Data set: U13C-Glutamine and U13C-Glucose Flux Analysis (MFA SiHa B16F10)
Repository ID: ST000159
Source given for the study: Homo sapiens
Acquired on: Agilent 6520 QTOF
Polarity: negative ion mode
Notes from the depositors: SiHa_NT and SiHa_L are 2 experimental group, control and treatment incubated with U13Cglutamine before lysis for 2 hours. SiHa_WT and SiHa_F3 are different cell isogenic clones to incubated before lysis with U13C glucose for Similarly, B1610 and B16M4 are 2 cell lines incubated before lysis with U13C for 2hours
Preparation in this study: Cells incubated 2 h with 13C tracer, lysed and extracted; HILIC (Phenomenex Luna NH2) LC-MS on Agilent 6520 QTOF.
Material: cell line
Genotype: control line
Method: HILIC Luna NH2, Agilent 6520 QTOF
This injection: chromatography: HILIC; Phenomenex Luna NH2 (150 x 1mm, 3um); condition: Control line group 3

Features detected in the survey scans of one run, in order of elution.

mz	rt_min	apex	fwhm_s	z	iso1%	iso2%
182.051	9.76	1.2e3	14	-	-	-
405.975	9.76	1.1e3	8	-	-	-
327.026	9.76	1.1e3	13	-	-	-
308.089	9.76	1.0e3	10	-	-	-
186.112	9.78	1.6e3	9	-	-	-
323.095	9.78	1.5e3	11	-	-	-
308.086	9.78	1.3e3	13	-	-	-
89.025	9.78	1.3e3	19	-	-	-
277.073	9.78	1.2e3	8	-	-	-
305.009	9.80	2.9e3	14	-	-	-
329.093	9.80	2.0e3	19	-	-	-
1010.027	9.80	1.8e3	14	1	37	-
286.105	9.80	1.6e3	16	-	-	-
133.052	9.80	1.1e3	16	-	-	-
252.092	9.80	9.9e2	11	-	-	-
114.024	9.81	3.4e3	11	-	-	-
117.033	9.81	2.2e3	14	-	-	-
152.001	9.81	2.1e3	14	-	-	-
144.045	9.81	1.3e3	13	-	-	-
294.077	9.81	1.3e3	11	-	-	-
322.079	9.83	2.5e3	4	-	-	-
421.097	9.83	1.4e3	10	-	-	-
860.516	9.83	1.1e3	26	-	-	-
269.978	9.85	2.6e3	21	-	-	-
829.578	9.85	1.4e3	41	1	56	-
404.078	9.85	1.1e3	10	-	-	-
317.101	9.85	1.0e3	8	-	-	-
405.071	9.86	3.2e3	13	1	29	27
419.088	9.86	2.6e3	16	-	-	-
408.080	9.86	2.3e3	9	-	-	-
290.996	9.86	2.1e3	9	-	-	-
422.101	9.86	1.7e3	10	-	-	-
287.987	9.86	1.6e3	16	-	-	-
1013.035	9.86	1.2e3	11	-	-	-
420.095	9.88	1.2e3	4	-	-	-
130.051	9.88	1.2e3	15	-	-	-
332.070	9.90	1.9e3	8	-	-	-
524.296	9.90	1.8e3	22	-	-	-
805.573	9.90	1.6e3	23	-	-	-
223.035	9.90	1.2e3	6	-	-	-
161.994	9.93	2.2e3	21	-	-	-
316.117	9.93	1.5e3	10	-	-	-
92.034	9.93	1.1e3	20	-	-	-
129.019	9.95	1.4e3	8	-	-	-
522.283	9.96	2.2e3	19	-	-	-
332.064	9.96	1.7e3	18	-	-	-
227.201	9.96	1.6e3	54	-	-	-
805.589	9.96	1.2e3	13	-	-	-
116.071	9.98	1.7e3	46	-	-	-
144.030	10.00	1.6e3	22	-	-	-
331.114	10.00	1.2e3	17	-	-	-
265.147	10.01	2.5e3	41	-	-	-
130.086	10.01	1.1e3	59	-	-	-
284.265	10.03	1.0e3	9	-	-	-
304.063	10.05	2.2e3	53	-	-	-
126.017	10.05	1.4e3	19	-	-	-
131.046	10.05	1.0e3	21	-	-	-
217.036	10.06	1.9e3	8	-	-	-
276.059	10.06	1.7e3	19	-	-	-
399.057	10.06	1.5e3	24	-	-	-
808.565	10.06	1.1e3	12	-	-	-
558.359	10.06	1.0e3	20	-	-	-
104.035	10.08	1.2e3	23	-	-	-
451.179	10.08	9.9e2	24	-	-	-
226.088	10.10	2.4e3	21	-	-	-
324.076	10.10	1.2e3	11	-	-	-
272.103	10.10	1.0e3	16	-	-	-
549.175	10.10	9.9e2	15	-	-	-
536.297	10.11	1.6e3	23	-	-	-
465.171	10.11	1.6e3	27	-	-	-
281.092	10.11	1.2e3	13	-	-	-
177.040	10.11	1.2e3	12	-	-	-
88.041	10.13	2.9e3	20	-	-	-
445.199	10.13	2.1e3	17	-	-	-
439.169	10.13	1.7e3	12	-	-	-
225.084	10.13	1.2e3	15	-	-	-
171.138	10.15	1.0e3	41	-	-	-
208.070	10.16	1.6e3	76	-	-	-
164.038	10.18	1.8e3	26	-	-	-
401.053	10.20	1.1e3	16	-	-	-
330.914	10.21	1.1e3	24	-	-	-
805.599	10.21	1.0e3	30	-	-	-
211.072	10.23	1.2e3	33	-	-	-
347.138	10.23	1.2e3	12	-	-	-
256.234	10.23	1.0e3	50	-	-	-
292.889	10.23	9.8e2	17	-	-	-
221.054	10.25	1.5e3	40	-	-	-
144.064	10.25	1.2e3	19	-	-	-
272.006	10.25	1.1e3	11	-	-	-
288.068	10.26	1.2e3	11	-	-	-
391.288	10.28	3.2e3	132	1	32	-
309.111	10.28	1.1e3	14	-	-	-
832.607	10.30	1.5e3	56	-	-	-
152.994	10.30	1.2e3	15	-	-	-
635.205	10.31	1.2e3	9	-	-	-
128.137	10.31	1.0e3	19	-	-	-
818.592	10.33	1.7e3	65	-	-	-
331.109	10.33	1.3e3	22	-	-	-
134.047	10.35	2.0e3	44	-	-	-
340.105	10.35	1.5e3	16	-	-	-
